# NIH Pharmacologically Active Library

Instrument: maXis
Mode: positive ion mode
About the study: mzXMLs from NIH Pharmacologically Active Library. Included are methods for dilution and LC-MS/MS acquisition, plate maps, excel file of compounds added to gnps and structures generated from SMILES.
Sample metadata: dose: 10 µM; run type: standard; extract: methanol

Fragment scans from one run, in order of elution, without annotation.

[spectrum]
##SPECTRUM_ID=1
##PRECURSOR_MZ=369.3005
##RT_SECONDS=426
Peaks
(126.973 13)
(137.098 16)
(142.155 17)
(172.112 14)
(198.072 10)
(202.114 12)
(220.165 8)
(222.214 10)
(245.088 15)
(250.971 9)
(257.084 13)
(283.224 14)
(292.800 12)
(313.193 9)
(339.177 7)
(341.997 16)
(351.175 13)
(355.020 4)
(359.127 12)
(360.327 6)
(369.301 100)

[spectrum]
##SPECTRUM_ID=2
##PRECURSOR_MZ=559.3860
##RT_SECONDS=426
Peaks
(184.165 16)
(184.895 11)
(205.119 17)
(230.001 16)
(232.231 20)
(245.824 16)
(282.107 16)
(284.821 14)
(285.853 12)
(311.307 14)
(313.376 5)
(333.951 18)
(350.862 9)
(367.328 7)
(376.212 14)
(386.424 7)
(451.146 7)
(492.691 10)
(513.390 7)
(519.323 16)
(526.843 17)
(556.482 14)
(557.525 11)
(559.379 100)

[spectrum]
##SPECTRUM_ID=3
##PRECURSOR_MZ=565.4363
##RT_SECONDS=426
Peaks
(214.159 19)
(214.803 33)
(216.059 32)
(219.263 25)
(226.950 29)
(227.079 21)
(230.097 24)
(268.704 21)
(289.171 23)
(309.173 28)
(309.201 29)
(312.151 19)
(312.327 23)
(312.932 19)
(398.161 25)
(426.261 33)
(444.290 19)
(482.255 31)
(493.770 18)
(504.414 19)
(533.249 21)
(547.313 21)
(562.357 29)
(562.432 25)
(562.873 49)
(563.375 100)
(563.438 18)
(565.433 24)

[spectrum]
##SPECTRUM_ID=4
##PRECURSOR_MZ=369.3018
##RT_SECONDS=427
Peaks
(108.902 79)
(119.084 55)
(139.991 100)
(146.104 83)
(165.006 58)
(186.125 47)
(201.998 83)
(208.109 62)
(226.153 66)
(231.131 74)
(239.105 60)
(240.091 70)
(270.171 43)
(282.207 62)
(283.261 75)
(289.150 74)
(290.041 60)
(297.244 77)
(307.949 53)
(312.168 85)
(312.196 43)
(314.342 94)
(322.807 74)
(324.257 53)
(326.299 43)
(337.240 66)
(342.211 94)
(367.213 49)

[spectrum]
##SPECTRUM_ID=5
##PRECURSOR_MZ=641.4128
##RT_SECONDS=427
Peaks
(96.886 35)
(110.089 37)
(117.090 41)
(133.103 32)
(137.035 33)
(139.046 34)
(140.080 34)
(145.064 36)
(154.087 37)
(157.065 40)
(168.079 66)
(186.085 46)
(196.073 55)
(198.127 33)
(211.080 43)
(216.917 33)
(243.116 42)
(245.125 37)
(246.137 41)
(398.788 33)
(430.785 34)
(467.276 38)
(503.364 34)
(545.349 36)
(567.380 35)
(638.522 31)
(639.408 68)
(641.405 100)

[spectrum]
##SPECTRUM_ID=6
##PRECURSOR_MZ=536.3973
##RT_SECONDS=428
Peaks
(129.992 23)
(130.028 45)
(151.070 28)
(161.105 27)
(163.804 30)
(165.085 34)
(182.080 100)
(183.075 23)
(202.111 30)
(244.948 24)
(250.962 24)
(258.161 29)
(281.054 25)
(284.998 40)
(294.123 25)
(336.181 24)
(354.286 33)
(367.209 33)
(397.926 27)
(411.192 34)
(449.747 24)
(463.292 26)
(507.297 29)
(513.127 29)
(519.382 40)
(529.303 29)
(534.417 27)
(536.396 48)

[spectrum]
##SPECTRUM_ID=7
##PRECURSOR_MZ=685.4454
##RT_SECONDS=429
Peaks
(123.948 96)
(129.989 67)
(131.070 91)
(172.109 80)
(205.113 70)
(215.106 91)
(218.915 67)
(268.851 78)
(278.883 76)
(326.270 72)
(356.066 70)
(360.860 72)
(374.669 67)
(389.208 87)
(398.395 69)
(409.189 72)
(459.269 72)
(476.333 85)
(503.292 72)
(511.060 76)
(532.670 100)
(538.409 67)
(609.517 89)
(629.890 74)
(651.162 72)
(667.017 72)
(667.155 87)
(683.000 80)

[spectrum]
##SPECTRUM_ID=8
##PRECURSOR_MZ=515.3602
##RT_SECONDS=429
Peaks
(109.062 75)
(111.932 88)
(114.088 63)
(114.152 59)
(162.911 79)
(179.143 73)
(193.194 79)
(195.124 86)
(219.203 64)
(223.030 82)
(244.845 64)
(250.237 71)
(255.920 64)
(284.801 73)
(299.131 80)
(301.293 84)
(307.240 71)
(314.232 64)
(318.793 61)
(319.095 71)
(335.805 100)
(336.798 70)
(337.298 66)
(367.141 79)
(389.251 80)
(444.386 73)
(513.330 66)
(513.421 66)

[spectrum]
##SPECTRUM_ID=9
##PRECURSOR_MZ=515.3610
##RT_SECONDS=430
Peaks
(48.915 100)
(102.089 98)
(105.011 84)
(143.012 75)
(150.137 86)
(167.021 61)
(176.066 90)
(184.881 78)
(221.146 78)
(231.106 67)
(247.872 61)
(259.114 92)
(280.214 69)
(301.286 55)
(323.232 82)
(330.859 59)
(365.050 69)
(370.155 73)
(413.216 61)
(415.193 49)
(425.275 47)
(426.803 59)
(443.296 80)
(449.988 49)
(469.338 78)
(481.122 78)
(483.190 80)
(513.416 61)

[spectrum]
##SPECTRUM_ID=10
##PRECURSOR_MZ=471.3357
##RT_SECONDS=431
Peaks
(55.003 46)
(139.970 43)
(145.100 100)
(156.961 58)
(184.885 49)
(198.060 54)
(199.131 40)
(200.087 58)
(218.194 39)
(225.127 47)
(244.085 43)
(244.823 54)
(262.831 39)
(274.088 49)
(311.286 43)
(327.180 40)
(328.204 51)
(331.026 35)
(354.270 61)
(364.932 39)
(365.126 39)
(404.440 35)
(413.269 49)
(425.328 60)
(429.286 36)
(436.309 46)
(454.156 42)
(457.181 37)

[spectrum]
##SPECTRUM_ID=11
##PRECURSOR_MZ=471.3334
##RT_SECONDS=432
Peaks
(89.896 12)
(107.962 10)
(122.096 10)
(129.991 13)
(145.094 30)
(172.069 11)
(182.072 13)
(218.155 12)
(233.046 8)
(239.107 11)
(247.245 12)
(269.853 9)
(273.103 9)
(289.275 16)
(312.294 17)
(316.217 11)
(325.206 9)
(334.766 14)
(363.135 9)
(365.125 11)
(368.334 10)
(372.256 11)
(384.248 17)
(429.516 8)
(453.439 18)
(468.333 14)
(469.320 14)
(471.332 100)

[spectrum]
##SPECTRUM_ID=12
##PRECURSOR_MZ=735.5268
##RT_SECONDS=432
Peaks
(111.083 22)
(123.043 18)
(172.971 21)
(184.897 22)
(215.076 20)
(226.946 19)
(288.151 16)
(310.149 19)
(324.220 16)
(325.802 14)
(331.880 15)
(365.144 20)
(381.273 15)
(395.202 22)
(398.203 14)
(403.219 14)
(406.262 14)
(424.761 17)
(513.153 15)
(536.363 15)
(537.692 17)
(621.545 19)
(649.460 18)
(679.341 23)
(691.378 15)
(693.457 17)
(713.915 16)
(735.520 100)

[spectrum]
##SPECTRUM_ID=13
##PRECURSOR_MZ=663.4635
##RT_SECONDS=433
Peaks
(167.106 30)
(184.881 28)
(224.083 23)
(235.957 29)
(242.849 24)
(251.047 28)
(315.227 28)
(325.268 37)
(327.079 27)
(346.776 24)
(383.139 71)
(439.191 25)
(495.269 100)
(496.264 58)
(497.255 27)
(519.739 37)
(551.308 41)
(551.337 38)
(594.413 28)
(607.366 23)
(608.397 25)
(625.521 24)
(628.918 32)
(629.020 27)
(630.769 32)
(646.598 27)
(647.469 28)
(661.439 62)

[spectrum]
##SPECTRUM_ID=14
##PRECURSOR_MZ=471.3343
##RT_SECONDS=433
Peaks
(146.097 26)
(157.073 22)
(184.886 29)
(186.122 31)
(194.935 25)
(198.068 19)
(204.122 36)
(214.094 30)
(214.161 36)
(216.017 28)
(219.890 19)
(222.863 30)
(229.168 28)
(233.156 26)
(253.161 23)
(314.232 38)
(343.139 29)
(347.295 20)
(363.192 24)
(367.083 26)
(373.071 24)
(409.232 18)
(413.232 32)
(433.200 20)
(441.248 30)
(456.215 27)
(469.342 34)
(471.330 100)

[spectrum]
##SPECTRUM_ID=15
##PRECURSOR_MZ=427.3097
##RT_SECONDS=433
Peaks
(181.004 49)
(181.074 96)
(184.100 88)
(184.892 68)
(187.006 68)
(193.147 72)
(229.026 61)
(231.890 77)
(234.227 81)
(249.171 39)
(291.170 51)
(294.214 56)
(299.110 51)
(300.112 49)
(306.354 49)
(309.147 81)
(311.296 51)
(329.248 60)
(342.148 44)
(365.430 70)
(366.206 68)
(368.258 81)
(371.205 100)
(372.203 61)
(377.165 61)
(397.707 61)
(400.152 35)
(424.405 65)

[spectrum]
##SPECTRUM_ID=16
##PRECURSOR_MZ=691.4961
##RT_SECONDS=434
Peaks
(184.889 11)
(214.176 11)
(219.929 8)
(223.012 8)
(263.897 10)
(282.884 13)
(306.877 8)
(324.787 9)
(341.202 7)
(350.131 8)
(352.048 8)
(369.298 8)
(371.236 8)
(374.310 7)
(395.234 8)
(427.128 8)
(431.185 8)
(439.119 8)
(477.023 10)
(519.322 7)
(541.145 8)
(548.210 12)
(561.110 8)
(561.850 8)
(605.386 8)
(629.515 9)
(688.442 15)
(691.495 100)

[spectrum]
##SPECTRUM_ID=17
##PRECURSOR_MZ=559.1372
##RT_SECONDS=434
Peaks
(105.064 25)
(109.101 22)
(117.088 27)
(162.903 33)
(176.881 31)
(187.148 28)
(200.869 24)
(212.130 22)
(221.283 22)
(223.158 22)
(225.062 22)
(251.047 27)
(278.142 22)
(283.231 20)
(283.254 24)
(285.002 24)
(301.179 22)
(338.158 21)
(374.330 21)
(375.197 23)
(389.828 31)
(421.462 22)
(445.910 30)
(512.595 23)
(540.160 27)
(556.343 24)
(556.852 26)
(559.132 100)

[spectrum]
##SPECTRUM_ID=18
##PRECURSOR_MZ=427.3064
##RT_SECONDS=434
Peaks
(57.925 48)
(83.949 33)
(95.968 27)
(97.057 22)
(109.101 26)
(157.890 28)
(160.983 30)
(174.004 22)
(184.884 37)
(186.093 17)
(193.166 32)
(197.842 25)
(214.147 20)
(236.922 23)
(256.217 36)
(285.079 33)
(315.238 27)
(317.135 29)
(336.254 32)
(339.330 21)
(343.183 30)
(357.153 25)
(368.121 34)
(368.725 13)
(387.247 27)
(425.492 25)
(427.301 100)

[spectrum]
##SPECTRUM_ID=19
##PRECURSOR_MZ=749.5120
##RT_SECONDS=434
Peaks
(215.129 13)
(252.863 15)
(313.192 13)
(333.209 11)
(358.301 10)
(368.362 14)
(387.776 12)
(408.291 16)
(413.261 13)
(421.250 12)
(435.968 18)
(455.311 14)
(480.163 17)
(483.448 13)
(485.143 13)
(498.144 13)
(508.238 18)
(524.182 12)
(559.142 13)
(627.864 12)
(703.637 11)
(709.359 17)
(710.392 11)
(711.388 12)
(720.665 11)
(746.404 14)
(746.958 15)
(749.502 100)

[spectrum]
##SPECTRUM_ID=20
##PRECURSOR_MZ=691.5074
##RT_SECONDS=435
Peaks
(135.002 37)
(161.841 43)
(174.128 33)
(184.890 50)
(189.009 31)
(213.015 33)
(233.911 31)
(277.817 45)
(278.926 49)
(306.884 39)
(320.836 42)
(372.760 37)
(387.780 31)
(388.807 34)
(439.203 43)
(506.279 35)
(526.253 31)
(566.773 31)
(600.909 35)
(605.419 41)
(605.475 53)
(629.086 35)
(636.290 31)
(675.990 45)
(677.025 32)
(688.442 46)
(689.476 32)
(691.505 100)

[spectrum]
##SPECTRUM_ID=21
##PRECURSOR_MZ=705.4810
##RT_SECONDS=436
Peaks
(184.889 7)
(213.033 7)
(269.824 8)
(280.861 8)
(284.025 8)
(288.913 6)
(290.953 6)
(313.830 7)
(329.258 8)
(335.867 7)
(383.136 10)
(425.316 8)
(440.255 8)
(441.220 7)
(447.370 6)
(495.241 7)
(495.271 20)
(518.153 9)
(519.781 8)
(520.793 5)
(571.303 9)
(573.174 7)
(607.395 10)
(618.875 7)
(684.390 6)
(700.236 6)
(702.265 8)
(705.475 100)

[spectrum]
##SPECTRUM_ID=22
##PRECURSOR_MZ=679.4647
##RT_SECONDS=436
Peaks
(118.070 26)
(133.085 29)
(147.116 34)
(184.887 24)
(269.831 25)
(269.991 25)
(303.030 26)
(313.880 34)
(327.068 24)
(342.807 29)
(356.101 27)
(383.139 66)
(439.202 30)
(440.202 28)
(459.397 31)
(486.736 26)
(495.259 52)
(537.393 25)
(551.332 69)
(552.371 42)
(607.376 58)
(626.867 25)
(664.475 28)
(675.448 24)
(676.425 28)
(677.427 38)
(677.460 45)
(679.462 100)

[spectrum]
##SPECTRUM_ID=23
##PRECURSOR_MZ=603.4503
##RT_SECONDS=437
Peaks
(107.969 12)
(111.131 12)
(129.989 10)
(143.873 10)
(184.889 11)
(188.140 12)
(233.065 14)
(244.851 10)
(278.946 12)
(318.836 10)
(351.182 12)
(416.236 11)
(466.295 13)
(469.188 12)
(474.987 14)
(479.317 14)
(484.293 11)
(487.087 10)
(490.797 12)
(517.161 10)
(537.408 11)
(561.365 11)
(562.295 10)
(562.355 11)
(568.362 10)
(589.344 10)
(601.489 11)
(603.445 100)

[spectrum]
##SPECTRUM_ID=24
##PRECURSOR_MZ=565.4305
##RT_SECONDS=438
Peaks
(45.975 17)
(147.041 20)
(158.960 15)
(159.110 10)
(221.206 19)
(226.950 17)
(240.915 17)
(261.150 11)
(266.172 11)
(291.249 16)
(291.837 13)
(297.096 16)
(301.106 11)
(384.186 12)
(397.184 11)
(413.245 17)
(425.029 15)
(462.170 12)
(471.960 12)
(498.353 15)
(505.335 13)
(545.512 19)
(562.375 56)
(562.863 25)
(562.994 11)
(563.371 100)
(563.551 13)
(563.872 17)

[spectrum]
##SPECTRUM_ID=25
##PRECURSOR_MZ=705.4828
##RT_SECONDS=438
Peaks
(141.143 72)
(152.011 69)
(157.098 67)
(197.103 61)
(255.227 74)
(294.953 49)
(312.122 59)
(327.807 93)
(334.916 46)
(364.712 59)
(368.228 57)
(371.217 69)
(375.177 95)
(383.134 61)
(423.770 59)
(439.207 80)
(446.886 49)
(487.316 59)
(495.246 100)
(513.285 69)
(551.324 54)
(552.324 48)
(554.352 74)
(582.032 59)
(658.521 69)
(659.482 48)
(663.485 52)
(670.450 77)

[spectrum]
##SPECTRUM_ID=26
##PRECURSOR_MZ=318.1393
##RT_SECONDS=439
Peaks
(103.052 15)
(105.044 20)
(105.066 24)
(111.013 26)
(114.010 42)
(115.013 22)
(115.049 17)
(116.006 19)
(118.057 20)
(121.104 48)
(133.103 43)
(135.108 23)
(136.073 21)
(141.023 100)
(142.031 36)
(143.016 21)
(145.083 16)
(148.110 21)
(149.112 16)
(161.095 24)
(162.094 21)
(164.071 21)
(178.124 22)
(179.127 29)
(182.056 14)
(184.884 15)
(202.085 21)
(313.195 17)

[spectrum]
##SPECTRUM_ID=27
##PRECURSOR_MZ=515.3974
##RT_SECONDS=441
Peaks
(64.023 17)
(95.085 16)
(107.085 15)
(107.967 13)
(109.106 18)
(115.014 13)
(137.133 12)
(143.014 14)
(149.134 18)
(158.095 14)
(175.085 12)
(177.169 15)
(181.154 12)
(190.883 12)
(222.225 14)
(229.852 13)
(243.138 13)
(257.255 25)
(257.911 14)
(258.240 16)
(325.185 14)
(337.868 17)
(344.201 13)
(363.769 15)
(417.239 12)
(487.271 16)
(513.172 13)
(515.392 100)

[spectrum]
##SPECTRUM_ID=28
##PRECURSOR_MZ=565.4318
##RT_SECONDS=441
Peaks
(93.048 23)
(97.047 30)
(117.036 32)
(131.083 29)
(177.053 28)
(184.884 22)
(234.029 19)
(237.148 20)
(250.180 23)
(250.848 22)
(255.150 20)
(266.188 28)
(290.295 25)
(299.230 47)
(311.300 20)
(357.179 20)
(379.228 19)
(395.210 29)
(401.188 22)
(404.342 37)
(478.881 28)
(481.306 21)
(483.386 23)
(491.458 20)
(540.317 25)
(551.526 29)
(563.382 100)
(563.464 20)

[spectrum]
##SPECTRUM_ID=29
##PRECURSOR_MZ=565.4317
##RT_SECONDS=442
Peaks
(94.064 20)
(144.014 21)
(183.086 18)
(184.890 27)
(185.884 15)
(243.119 18)
(282.280 22)
(285.046 18)
(289.143 20)
(310.314 17)
(311.209 18)
(326.299 18)
(327.101 24)
(336.257 14)
(384.169 23)
(389.247 22)
(391.220 26)
(496.279 16)
(496.310 20)
(497.295 15)
(513.384 22)
(518.276 22)
(532.518 18)
(559.748 20)
(562.378 15)
(563.377 42)
(563.527 15)
(565.426 100)

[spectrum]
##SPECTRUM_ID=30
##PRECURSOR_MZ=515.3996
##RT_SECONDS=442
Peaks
(123.090 41)
(124.105 42)
(143.019 43)
(256.860 35)
(257.240 31)
(257.917 37)
(279.149 30)
(282.120 37)
(295.804 31)
(306.128 100)
(314.200 44)
(331.228 49)
(339.084 38)
(362.185 75)
(362.214 24)
(373.237 46)
(374.229 25)
(375.192 31)
(377.304 36)
(385.224 37)
(389.930 33)
(418.236 28)
(429.319 33)
(434.104 37)
(457.224 33)
(472.318 58)
(509.850 30)
(513.781 42)

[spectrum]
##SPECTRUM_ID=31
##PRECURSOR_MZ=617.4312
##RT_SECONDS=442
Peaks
(154.079 25)
(154.099 22)
(219.171 19)
(228.205 21)
(241.177 18)
(248.204 16)
(277.081 20)
(278.225 21)
(310.314 19)
(335.298 23)
(338.348 20)
(348.799 22)
(355.154 26)
(362.158 15)
(365.232 14)
(438.273 18)
(455.272 14)
(467.749 16)
(515.483 15)
(516.170 19)
(523.444 19)
(531.397 16)
(532.366 15)
(573.321 22)
(585.369 24)
(615.353 19)
(615.551 22)
(617.423 100)

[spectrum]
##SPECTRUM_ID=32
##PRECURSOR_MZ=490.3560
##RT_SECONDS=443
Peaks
(90.921 19)
(107.090 27)
(131.085 21)
(154.064 21)
(172.861 21)
(182.078 36)
(191.174 22)
(208.008 26)
(208.114 24)
(226.105 18)
(231.909 29)
(240.137 27)
(250.064 75)
(252.076 18)
(301.133 29)
(306.128 41)
(315.146 19)
(356.757 20)
(362.188 100)
(362.843 15)
(363.169 22)
(363.196 42)
(365.194 27)
(418.252 21)
(419.243 23)
(447.369 17)
(471.181 16)
(487.326 24)

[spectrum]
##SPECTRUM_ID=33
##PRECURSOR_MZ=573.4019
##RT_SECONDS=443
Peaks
(108.078 73)
(119.084 76)
(147.998 60)
(151.981 70)
(156.981 79)
(184.886 76)
(185.119 56)
(185.138 73)
(190.122 44)
(218.196 100)
(252.876 65)
(269.170 48)
(283.120 67)
(284.840 48)
(291.143 46)
(298.882 63)
(301.206 57)
(319.923 75)
(337.320 54)
(343.124 70)
(346.776 73)
(360.980 46)
(362.286 60)
(365.156 51)
(385.177 49)
(388.767 51)
(516.296 84)
(554.547 52)

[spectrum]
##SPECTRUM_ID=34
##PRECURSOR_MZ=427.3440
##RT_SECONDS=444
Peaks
(72.084 67)
(83.978 57)
(175.027 92)
(204.134 55)
(213.006 71)
(218.882 59)
(234.157 53)
(242.855 51)
(252.876 86)
(261.223 53)
(268.195 98)
(308.116 47)
(312.192 69)
(326.209 92)
(340.140 75)
(343.294 73)
(355.668 75)
(370.366 53)
(372.257 69)
(375.212 53)
(375.254 55)
(376.759 59)
(385.224 51)
(388.254 100)
(402.680 94)
(408.243 63)
(424.380 67)
(425.303 41)

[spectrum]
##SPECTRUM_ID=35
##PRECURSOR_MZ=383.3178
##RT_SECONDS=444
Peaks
(132.997 82)
(173.876 43)
(184.105 61)
(184.894 83)
(191.031 48)
(214.875 17)
(230.073 87)
(235.979 54)
(256.054 70)
(262.192 17)
(267.098 61)
(272.173 72)
(278.185 70)
(280.101 63)
(297.072 32)
(300.100 100)
(311.208 61)
(312.192 44)
(355.165 56)
(381.165 59)
(381.332 50)

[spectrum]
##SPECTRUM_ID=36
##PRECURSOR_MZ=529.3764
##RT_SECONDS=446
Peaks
(140.140 94)
(156.025 54)
(162.132 92)
(178.114 69)
(184.889 85)
(188.859 60)
(223.096 79)
(236.132 65)
(237.903 63)
(268.173 100)
(279.149 81)
(304.150 75)
(310.055 71)
(314.035 69)
(316.172 56)
(318.818 67)
(346.792 58)
(348.120 54)
(375.201 77)
(385.182 63)
(386.746 60)
(417.252 65)
(429.241 52)
(445.297 100)
(482.390 75)
(501.375 73)
(509.429 56)
(527.396 56)

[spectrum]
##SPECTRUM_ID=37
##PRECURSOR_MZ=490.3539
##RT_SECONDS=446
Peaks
(118.087 23)
(127.036 23)
(154.079 21)
(179.026 14)
(181.911 18)
(182.080 100)
(184.952 17)
(185.133 32)
(199.140 26)
(242.837 20)
(253.095 16)
(386.738 28)
(389.016 32)
(401.228 18)
(415.275 18)
(429.332 18)
(430.335 16)
(444.248 23)
(444.357 24)
(446.350 23)
(447.223 28)
(454.382 20)
(461.328 19)
(487.219 13)
(488.375 16)

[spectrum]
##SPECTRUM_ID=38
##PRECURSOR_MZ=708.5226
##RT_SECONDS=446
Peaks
(119.093 25)
(146.087 28)
(184.884 27)
(251.047 29)
(255.157 23)
(286.011 24)
(307.108 24)
(326.843 24)
(394.262 28)
(427.157 26)
(439.200 35)
(440.204 27)
(469.115 32)
(479.378 30)
(495.270 48)
(496.263 34)
(496.300 40)
(518.453 33)
(551.331 100)
(568.367 25)
(591.366 24)
(607.393 80)
(608.411 39)
(663.443 39)
(663.456 31)
(664.429 24)
(705.471 29)
(706.454 28)

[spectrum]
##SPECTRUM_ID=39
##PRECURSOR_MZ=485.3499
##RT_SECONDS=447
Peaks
(130.155 14)
(137.126 8)
(156.159 12)
(184.884 17)
(205.048 17)
(205.116 11)
(209.959 9)
(240.171 7)
(256.819 10)
(263.128 13)
(263.710 13)
(303.189 12)
(317.175 11)
(325.782 14)
(370.095 22)
(383.267 12)
(396.332 9)
(405.333 12)
(430.314 15)
(435.246 8)
(439.087 13)
(439.337 12)
(482.271 12)
(483.261 9)
(483.304 14)
(483.361 16)
(485.343 100)

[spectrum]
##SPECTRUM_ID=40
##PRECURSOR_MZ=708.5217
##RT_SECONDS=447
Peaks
(101.900 25)
(202.103 27)
(250.178 27)
(355.238 29)
(356.071 29)
(383.136 46)
(384.141 32)
(386.774 30)
(394.927 24)
(431.343 25)
(439.203 100)
(440.196 42)
(441.211 26)
(495.261 44)
(496.261 57)
(497.288 41)
(513.281 26)
(551.325 71)
(552.342 43)
(607.384 64)
(608.383 27)
(663.456 26)
(678.919 25)
(686.104 27)
(705.448 29)
(705.470 29)
(706.460 25)
(706.958 26)

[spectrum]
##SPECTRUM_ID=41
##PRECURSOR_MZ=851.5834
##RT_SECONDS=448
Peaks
(70.933 66)
(186.112 75)
(188.105 81)
(190.144 70)
(192.156 71)
(236.919 59)
(242.940 71)
(245.044 70)
(259.099 70)
(376.865 78)
(386.089 59)
(392.782 66)
(472.163 63)
(510.256 76)
(514.802 59)
(518.281 90)
(523.309 68)
(526.560 61)
(526.935 59)
(537.408 78)
(565.437 63)
(569.877 68)
(608.403 61)
(685.433 100)
(686.424 86)
(687.435 71)
(749.628 66)
(849.587 75)

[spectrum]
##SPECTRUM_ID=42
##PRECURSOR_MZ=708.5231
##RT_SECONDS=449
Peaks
(157.028 21)
(177.090 19)
(245.150 25)
(259.063 19)
(292.316 20)
(355.203 19)
(364.123 18)
(366.241 22)
(375.158 20)
(383.135 25)
(385.248 24)
(407.251 19)
(410.882 20)
(439.196 100)
(440.199 31)
(440.223 23)
(441.960 20)
(495.260 61)
(549.312 19)
(551.330 33)
(552.333 28)
(554.361 19)
(565.447 20)
(604.398 19)
(608.395 38)
(663.436 23)
(690.281 20)
(706.469 44)

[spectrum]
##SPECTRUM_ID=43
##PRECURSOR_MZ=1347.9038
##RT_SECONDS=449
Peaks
(116.097 5)
(193.155 5)
(305.279 5)
(376.837 9)
(377.309 7)
(406.741 5)
(406.893 6)
(495.245 5)
(515.818 5)
(551.330 8)
(552.346 6)
(568.708 5)
(572.721 7)
(608.379 5)
(616.599 7)
(624.398 5)
(673.788 5)
(683.312 5)
(685.430 100)
(685.517 7)
(685.579 6)
(685.874 8)
(686.437 81)
(687.450 29)
(687.523 6)
(714.475 6)
(1154.883 5)
(1345.974 7)

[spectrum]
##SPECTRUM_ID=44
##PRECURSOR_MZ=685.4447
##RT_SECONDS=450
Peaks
(162.898 1)
(184.111 1)
(203.021 1)
(231.049 1)
(262.180 1)
(322.178 1)
(325.161 1)
(328.092 1)
(353.709 1)
(381.297 1)
(395.670 1)
(402.449 1)
(455.766 1)
(461.216 1)
(496.268 1)
(518.063 1)
(545.940 1)
(552.318 1)
(609.385 1)
(649.720 1)
(666.781 1)
(676.317 1)
(682.469 1)
(683.026 1)
(683.411 1)
(683.458 1)
(683.895 1)
(685.435 100)

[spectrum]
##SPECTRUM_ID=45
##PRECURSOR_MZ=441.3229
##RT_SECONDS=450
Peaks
(115.010 86)
(176.003 88)
(179.004 62)
(184.892 70)
(190.092 96)
(199.134 72)
(202.151 82)
(203.191 66)
(206.888 82)
(212.154 94)
(227.214 68)
(237.096 76)
(248.079 90)
(260.144 76)
(261.024 66)
(263.057 78)
(277.231 66)
(308.225 72)
(312.003 66)
(315.161 72)
(324.655 80)
(341.846 100)
(353.181 88)
(353.680 92)
(411.891 82)
(425.415 90)
(426.906 74)
(437.686 64)

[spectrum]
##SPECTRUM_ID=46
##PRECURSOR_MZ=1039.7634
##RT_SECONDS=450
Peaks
(153.053 10)
(158.965 8)
(226.960 9)
(286.820 9)
(291.144 9)
(351.791 8)
(374.241 11)
(374.307 9)
(376.335 10)
(377.224 9)
(383.293 9)
(427.737 10)
(449.178 9)
(461.246 8)
(497.607 8)
(514.179 8)
(523.668 8)
(527.720 9)
(542.416 9)
(569.435 10)
(589.644 10)
(596.712 8)
(611.505 10)
(677.249 8)
(683.599 10)
(685.436 100)
(686.434 53)
(687.457 9)

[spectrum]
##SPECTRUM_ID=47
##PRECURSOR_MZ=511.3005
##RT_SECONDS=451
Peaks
(109.103 29)
(115.077 32)
(172.101 28)
(211.175 24)
(222.184 30)
(226.013 25)
(229.156 25)
(237.137 27)
(245.070 25)
(261.034 34)
(275.120 28)
(296.812 23)
(313.115 25)
(318.794 22)
(329.139 25)
(359.784 34)
(373.323 26)
(375.321 24)
(393.260 25)
(465.192 33)
(478.168 38)
(481.266 25)
(483.292 31)
(487.334 27)
(493.381 35)
(509.250 22)
(509.341 23)
(511.293 100)

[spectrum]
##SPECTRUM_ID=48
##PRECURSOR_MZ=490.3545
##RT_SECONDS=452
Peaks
(95.052 18)
(118.841 24)
(129.056 23)
(129.987 19)
(131.846 17)
(137.133 26)
(141.056 21)
(141.162 21)
(154.047 100)
(184.887 18)
(201.111 21)
(225.113 19)
(240.175 27)
(251.051 19)
(258.763 19)
(265.053 38)
(265.076 18)
(267.056 17)
(317.189 24)
(334.814 18)
(341.155 17)
(358.211 20)
(367.225 20)
(372.204 22)
(377.184 54)
(387.123 19)
(406.144 21)
(441.279 18)

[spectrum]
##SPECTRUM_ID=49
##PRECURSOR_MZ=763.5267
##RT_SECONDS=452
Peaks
(128.952 46)
(129.978 48)
(169.042 69)
(184.892 49)
(217.052 51)
(221.094 52)
(226.944 59)
(254.833 78)
(306.205 42)
(342.749 41)
(391.194 47)
(399.266 47)
(434.300 51)
(481.089 62)
(505.332 42)
(519.265 43)
(520.259 47)
(531.518 52)
(537.394 51)
(548.110 57)
(605.364 46)
(609.425 57)
(669.292 44)
(685.431 100)
(687.430 42)
(724.990 53)
(728.285 64)
(752.377 49)

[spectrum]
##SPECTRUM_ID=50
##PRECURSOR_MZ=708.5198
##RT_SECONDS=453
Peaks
(124.894 18)
(225.110 21)
(327.073 27)
(338.019 21)
(371.164 19)
(383.139 19)
(384.148 20)
(405.209 20)
(429.328 19)
(439.211 17)
(440.206 29)
(440.832 19)
(440.970 18)
(444.131 19)
(451.789 20)
(495.262 100)
(496.263 78)
(551.317 60)
(552.331 34)
(553.330 19)
(607.382 42)
(609.392 20)
(649.721 20)
(663.431 19)
(664.465 21)
(687.346 19)
(705.514 57)
(706.511 36)

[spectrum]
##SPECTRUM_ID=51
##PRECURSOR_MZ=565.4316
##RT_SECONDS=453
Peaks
(62.924 23)
(108.079 27)
(158.967 41)
(184.895 19)
(194.963 20)
(199.081 14)
(227.956 16)
(270.224 19)
(270.950 19)
(279.189 15)
(335.277 17)
(343.140 15)
(349.149 15)
(365.127 23)
(371.241 16)
(385.167 15)
(385.218 23)
(398.304 15)
(436.842 14)
(464.282 14)
(504.280 12)
(507.338 17)
(515.878 19)
(527.296 18)
(562.112 16)
(562.404 15)
(563.377 100)
(565.426 50)
